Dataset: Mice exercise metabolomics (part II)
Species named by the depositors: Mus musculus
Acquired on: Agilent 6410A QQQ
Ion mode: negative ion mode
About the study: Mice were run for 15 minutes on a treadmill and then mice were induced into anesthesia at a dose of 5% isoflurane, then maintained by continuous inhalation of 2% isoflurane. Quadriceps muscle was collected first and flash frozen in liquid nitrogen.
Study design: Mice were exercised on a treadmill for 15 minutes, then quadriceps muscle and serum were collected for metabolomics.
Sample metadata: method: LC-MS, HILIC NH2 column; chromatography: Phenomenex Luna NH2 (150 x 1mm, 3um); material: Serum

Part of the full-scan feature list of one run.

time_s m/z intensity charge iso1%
72 232.925 3.0e3 - -
82 193.056 2.3e3 - -
82 248.044 2.2e3 - -
83 197.808 2.3e3 - -
93 193.055 2.4e3 - -
95 867.188 5.7e3 1 79
95 941.206 5.1e3 1 84
95 721.148 2.9e3 1 72
96 793.169 5.1e3 1 77
96 1017.223 4.1e3 1 68
96 1015.224 2.9e3 1 101
96 1091.243 2.4e3 1 61
97 239.060 8.1e3 - -
97 435.288 4.0e3 - -
97 719.148 3.2e3 - -
97 720.149 2.5e3 - -
99 255.234 6.4e3 - -
100 417.322 6.5e3 1 30
100 393.278 3.7e3 1 25
106 175.045 1.5e4 - -
106 388.133 2.9e3 - -
107 249.041 1.1e4 1 12
107 331.109 3.2e3 - -
107 339.036 2.8e3 1 21
108 274.054 5.8e3 1 14
108 345.092 5.3e3 1 16
109 248.044 3.7e3 - -
110 325.023 4.3e3 - -
112 208.937 1.3e4 1 11
112 134.897 8.8e3 1 11
112 141.019 7.5e3 - -
112 232.927 6.9e3 - -
112 172.959 5.3e3 1 17
112 286.914 4.6e3 - -
113 966.001 1.1e4 - -
113 197.809 4.8e3 - -
113 160.844 3.6e3 - -
113 288.912 2.4e3 - -
114 1017.222 8.1e3 1 67
114 1091.241 7.1e3 1 80
114 1015.224 6.2e3 1 100
114 1089.242 5.3e3 1 102
114 195.812 4.7e3 - -
114 1164.262 4.5e3 - -
114 1166.260 3.9e3 1 99
114 1163.262 3.7e3 - -
114 719.149 3.4e3 - -
114 162.840 2.9e3 - -
114 240.063 2.7e3 - -
115 199.806 2.6e3 - -
116 941.206 6.8e3 1 83
116 867.187 6.1e3 - -
116 868.188 5.6e3 - -
117 943.204 7.8e3 1 66
117 869.185 6.8e3 1 63
117 793.168 5.1e3 1 72
118 165.042 9.4e3 - -
118 721.148 3.0e3 1 53
120 239.061 1.2e4 - -
120 59.015 4.1e3 - -
122 313.079 8.5e3 1 32
122 223.030 8.2e3 1 26
122 417.322 5.3e3 1 29
122 393.277 4.9e3 1 20
122 435.289 3.5e3 1 27
122 297.048 2.9e3 1 31
122 659.538 2.7e3 1 50
122 248.972 2.5e3 - -
122 683.583 2.3e3 1 51
128 199.805 2.9e3 - -
141 157.124 3.4e3 - -
141 268.800 2.2e3 - -
143 143.108 2.6e3 - -
148 982.994 2.9e3 1 19
149 955.973 6.0e4 1 20
150 996.011 7.8e3 - -
150 119.036 5.3e3 1 9
150 115.077 2.4e3 - -
151 978.978 7.8e3 - -
151 966.998 4.9e3 1 25
151 233.155 3.0e3 - -
152 235.181 8.2e3 - -
152 271.158 7.1e3 - -
153 453.181 2.9e3 - -
154 136.892 3.7e3 - -
157 790.539 3.4e3 1 46
164 141.018 2.7e3 - -
171 258.922 5.3e3 - -
179 330.920 3.5e3 - -
191 261.057 5.4e3 - -
207 312.909 2.5e3 1 27
211 265.149 2.3e3 - -
214 325.185 2.8e3 1 32
219 207.070 9.9e3 - -
219 311.169 2.6e3 1 23
223 285.102 3.6e3 - -
238 171.139 2.2e3 - -
241 263.055 2.3e3 - -
242 197.807 2.4e3 - -
245 283.265 2.1e4 1 20
245 330.920 2.8e3 - -
257 193.055 2.5e3 1 18
261 255.234 1.6e4 1 22
264 248.973 9.6e3 - -
266 249.038 6.7e3 - -
269 172.959 3.4e3 - -
280 247.042 1.5e4 - -
281 227.203 2.5e3 1 21
291 263.054 2.2e3 - -
295 232.925 2.5e3 - -
297 248.044 2.4e3 - -
305 175.044 1.3e4 1 17
315 210.932 3.1e3 - -
332 208.935 6.6e3 - -
336 232.925 2.3e3 - -
339 197.808 2.6e3 - -
339 195.811 2.6e3 - -
357 171.139 2.3e3 1 20
361 980.016 7.5e4 1 21
361 805.986 6.2e3 - -
363 283.267 3.1e3 1 26
366 248.979 7.4e3 - -
366 261.063 4.6e3 - -
366 285.107 3.6e3 - -
368 247.047 1.4e4 1 14
368 258.926 3.4e3 1 30
368 134.900 3.1e3 - -
368 210.938 2.9e3 - -
369 255.238 6.6e3 - -
369 157.130 2.6e3 - -
372 955.972 2.6e4 1 20
372 330.919 2.7e3 - -
373 996.011 4.8e3 - -
382 232.927 2.5e3 - -
384 248.973 7.5e3 - -
392 157.124 3.4e3 - -
396 210.933 3.0e3 - -
403 197.809 2.8e3 - -
429 330.920 2.4e3 - -
433 171.139 2.2e3 - -
435 248.044 2.2e3 - -
437 283.265 3.6e3 - -
440 143.109 3.4e3 - -
443 175.044 1.4e4 - -
446 285.101 3.5e3 - -
447 207.070 1.1e4 - -
449 176.046 2.2e3 - -
450 967.000 2.9e3 - -
460 255.234 7.5e3 1 18
465 193.056 2.2e3 - -
466 193.055 2.5e3 - -
486 115.078 2.6e3 - -
540 248.045 2.3e3 - -
543 193.055 2.2e3 - -
566 283.265 3.4e3 - -
569 274.052 2.4e3 - -
584 285.103 2.3e3 - -
602 980.016 5.6e4 1 21
605 249.038 7.7e3 - -
605 258.922 5.2e3 - -
605 345.090 2.5e3 1 18
606 312.909 3.1e3 1 30
606 274.053 2.9e3 - -
606 263.055 2.4e3 - -
608 261.058 4.7e3 - -
608 330.920 3.6e3 1 24
609 247.042 2.1e4 - -
629 286.913 3.9e3 - -
629 248.044 2.6e3 - -
640 154.948 2.4e3 - -
644 283.263 2.5e3 - -
675 59.015 2.4e3 - -
678 141.018 5.6e3 - -
678 274.053 2.6e3 - -
698 274.051 2.8e3 - -
699 283.265 2.6e3 - -
700 197.809 4.9e3 - -
707 134.896 5.1e3 - -
710 207.071 4.6e3 - -
711 255.235 4.5e3 - -
712 162.840 2.4e3 - -
729 195.812 3.9e3 - -
731 325.021 2.3e3 - -
732 255.235 5.1e3 - -
736 966.001 8.9e3 - -
736 982.019 2.7e3 - -
747 966.001 7.0e3 - -
749 261.058 2.7e3 - -
750 199.806 2.5e3 - -
759 325.020 2.3e3 - -
768 197.810 5.0e3 - -
768 199.805 2.7e3 - -
770 283.266 2.2e3 1 19
771 157.124 2.2e3 - -
777 249.040 4.3e3 - -
782 160.842 2.6e3 - -
784 119.036 2.5e3 - -
786 258.923 2.7e3 - -
788 249.038 4.2e3 - -
789 325.021 2.6e3 - -
791 162.841 2.6e3 - -
794 283.267 2.2e3 - -
798 195.813 4.3e3 - -
799 172.959 7.4e3 1 10
805 209.936 2.3e3 - -
810 154.949 3.1e3 - -
814 210.933 8.6e3 - -
815 209.939 2.4e3 - -
817 199.807 2.8e3 - -
818 208.940 1.6e4 - -
818 172.963 7.7e3 - -
818 288.911 6.7e3 - -
818 195.816 3.7e3 - -
818 233.926 3.0e3 - -
822 248.974 4.0e3 - -
823 174.957 2.2e3 - -
827 288.913 6.8e3 - -
828 175.047 7.5e3 1 13
828 234.926 4.2e3 - -
828 194.907 3.5e3 - -
830 154.951 3.0e3 - -
832 172.964 7.1e3 - -
832 247.048 6.1e3 - -
833 232.929 1.8e4 1 16
835 248.979 4.1e3 - -
837 175.046 6.9e3 - -
837 247.044 6.6e3 - -
840 255.235 4.9e3 - -
840 207.072 3.7e3 - -
840 249.037 2.6e3 - -
841 210.939 8.0e3 - -
841 207.075 3.9e3 - -
841 199.811 2.7e3 - -
843 208.941 1.7e4 - -
843 957.970 5.9e3 - -
843 134.901 4.0e3 - -
843 162.846 2.2e3 - -
844 197.810 4.9e3 - -
845 286.914 1.3e4 - -
846 199.806 2.3e3 - -
849 209.935 2.3e3 - -
850 364.892 2.4e3 - -
852 154.950 3.5e3 - -
856 195.813 4.1e3 - -
856 194.909 4.0e3 - -
858 160.844 3.2e3 - -
858 233.929 3.1e3 - -
862 208.936 1.9e4 - -
866 249.037 2.2e3 - -
867 232.927 2.1e4 - -
867 233.926 3.7e3 - -
868 172.960 7.8e3 - -
869 248.975 4.5e3 - -
871 160.844 2.4e3 - -
872 160.846 2.4e3 - -
872 336.903 2.3e3 - -
873 162.841 2.7e3 - -
874 258.924 2.5e3 1 24
875 286.914 1.4e4 - -
875 210.934 8.8e3 - -
880 288.911 7.5e3 - -
882 210.937 7.6e3 - -
883 175.049 6.5e3 - -
883 247.046 5.3e3 - -
883 234.928 3.6e3 - -
884 258.927 2.6e3 - -
885 197.813 5.1e3 - -
885 194.911 3.8e3 - -
885 154.952 3.6e3 - -
886 255.239 4.4e3 - -
888 247.045 5.4e3 1 15
890 209.937 2.8e3 - -
891 234.924 3.0e3 - -
891 287.914 2.6e3 - -
892 248.975 3.9e3 - -
892 162.842 2.9e3 - -
893 292.895 2.6e3 - -
897 255.235 4.0e3 - -
897 134.900 3.9e3 - -
898 287.917 2.6e3 - -
899 249.039 2.2e3 - -
900 154.949 3.6e3 - -
902 172.960 7.8e3 1 12
903 210.938 8.4e3 - -
903 175.050 6.5e3 - -
903 195.817 3.9e3 - -
903 194.912 3.8e3 - -
903 258.928 2.6e3 - -
903 272.891 2.3e3 - -
904 172.964 8.8e3 - -
904 207.076 3.6e3 - -
905 175.046 6.9e3 - -
906 312.908 2.3e3 - -
907 286.918 1.5e4 - -
907 364.892 3.1e3 - -
907 199.807 2.7e3 - -
907 162.846 2.4e3 - -
908 292.896 2.5e3 - -
910 232.927 2.2e4 - -
910 249.039 2.2e3 - -
911 195.814 4.3e3 - -
912 233.928 4.2e3 - -
914 197.811 4.9e3 - -
914 199.809 2.4e3 - -
915 286.915 1.5e4 - -
916 175.048 6.4e3 - -
916 247.047 4.5e3 - -
916 312.912 2.3e3 - -
918 172.962 8.3e3 - -
921 160.845 3.0e3 - -
921 209.937 2.4e3 - -
924 208.938 2.0e4 - -
924 210.935 9.1e3 - -
924 255.238 3.9e3 - -
924 287.914 2.6e3 - -
924 306.081 2.3e3 - -
925 154.951 3.9e3 - -
925 234.926 3.4e3 - -
928 248.976 4.4e3 - -
929 175.049 6.6e3 1 13
933 208.938 2.0e4 - -
933 249.038 2.2e3 - -
935 286.915 1.5e4 - -
935 288.913 7.5e3 - -
935 258.924 3.1e3 - -
936 199.807 2.4e3 - -
937 195.813 3.7e3 - -
944 255.236 4.4e3 - -
944 160.844 2.9e3 - -
947 292.892 2.2e3 - -
950 134.897 5.0e3 - -
954 329.032 6.7e3 - -
955 312.889 9.7e3 - -
955 314.884 7.9e3 - -
955 310.891 3.7e3 - -
955 291.088 3.2e3 - -
955 313.885 3.0e3 - -
955 311.890 2.7e3 - -
955 316.881 2.4e3 - -
956 315.044 3.3e3 - -
957 194.909 7.0e3 - -
958 272.886 3.8e3 - -
960 188.060 1.3e4 - -
961 344.009 8.3e3 - -
961 288.972 2.9e3 - -
964 161.845 4.6e3 - -
965 238.981 2.3e3 - -
967 187.100 5.3e3 - -
967 207.072 4.3e3 - -
969 238.985 2.3e3 - -
971 288.914 6.8e3 - -
974 133.017 4.2e3 - -
975 283.267 2.2e3 - -
976 287.914 2.3e3 - -
977 209.939 2.2e3 - -
978 248.973 3.3e3 - -
978 310.903 2.3e3 - -
979 248.977 3.1e3 - -
980 805.987 5.2e3 1 17
980 978.977 3.9e3 - -
980 996.011 3.7e3 - -
980 160.845 2.3e3 - -
981 138.974 4.0e3 - -
981 195.816 2.7e3 - -
982 956.975 3.7e3 - -
982 292.895 2.4e3 - -
983 247.043 3.9e3 - -
983 336.901 3.0e3 - -
984 154.961 7.4e3 - -
984 134.895 2.7e3 - -
985 981.019 9.8e3 - -
986 255.234 3.4e3 - -
986 195.813 2.9e3 - -
991 175.047 7.6e3 - -
993 289.950 2.7e3 - -
994 288.951 1.9e4 - -
994 366.928 7.2e3 1 18
994 287.950 4.6e3 - -
994 198.957 4.1e3 - -
994 270.943 3.1e3 - -
995 255.238 4.3e3 - -
996 154.952 4.1e3 - -
999 210.934 7.8e3 1 10
999 247.045 3.7e3 - -
1000 172.960 9.3e3 - -
1000 255.235 3.8e3 1 25
1001 980.016 4.6e4 - -
1001 955.972 1.8e4 - -
1001 234.925 3.1e3 - -
1001 982.013 2.9e3 - -
1010 248.975 3.1e3 - -
1013 208.938 1.8e4 1 15
1013 121.032 2.2e3 - -
1014 286.915 1.5e4 1 18
1014 195.814 2.8e3 - -
1014 165.026 2.6e3 - -
1016 247.045 4.1e3 1 17
1016 258.928 3.1e3 - -
1017 258.924 3.4e3 - -
1017 234.925 3.2e3 - -
